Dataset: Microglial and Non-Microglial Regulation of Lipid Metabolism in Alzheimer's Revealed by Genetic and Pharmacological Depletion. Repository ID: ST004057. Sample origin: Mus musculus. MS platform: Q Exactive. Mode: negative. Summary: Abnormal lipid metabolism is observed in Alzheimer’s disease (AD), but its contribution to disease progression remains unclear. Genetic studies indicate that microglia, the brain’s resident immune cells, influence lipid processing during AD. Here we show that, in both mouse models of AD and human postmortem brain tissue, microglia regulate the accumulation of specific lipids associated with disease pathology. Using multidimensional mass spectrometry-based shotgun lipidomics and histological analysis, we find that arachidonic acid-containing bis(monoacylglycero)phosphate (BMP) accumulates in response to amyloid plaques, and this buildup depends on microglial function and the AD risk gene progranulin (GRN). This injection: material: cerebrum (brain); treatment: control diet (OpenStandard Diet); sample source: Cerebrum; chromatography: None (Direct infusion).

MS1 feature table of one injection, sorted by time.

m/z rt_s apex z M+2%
749.407 232 1.6e4 - -
796.510 232 1.6e4 - -
838.538 232 1.3e4 - -
610.280 233 3.1e4 - -
809.549 233 2.4e4 - -
600.943 233 2.3e4 - -
740.383 233 1.6e4 - -
592.965 233 1.4e4 - -
891.641 233 4.9e4 - -
796.540 233 4.8e4 - -
780.948 233 4.6e4 - -
574.955 233 4.5e4 - -
761.491 233 4.5e4 - -
748.985 233 4.2e4 - -
752.847 233 4.1e4 - -
728.009 233 3.7e4 - -
812.540 233 3.6e4 - -
992.416 233 3.6e4 - -
857.928 233 3.6e4 - -
840.561 233 3.4e4 - -
723.494 233 3.1e4 - -
840.932 233 3.1e4 - -
922.917 233 3.0e4 - -
850.521 233 2.9e4 - -
751.000 233 2.9e4 1 -
821.513 233 2.9e4 - -
769.500 233 2.9e4 - -
850.927 233 2.8e4 - -
866.516 233 2.7e4 - -
800.541 233 2.5e4 - -
872.838 233 2.4e4 - -
844.560 233 2.4e4 - -
765.308 233 2.3e4 - -
770.525 233 2.3e4 - -
817.533 233 2.3e4 - -
783.929 233 2.2e4 - -
603.249 233 2.2e4 - -
723.475 233 2.2e4 - -
807.547 233 2.1e4 - -
818.528 233 2.0e4 - -
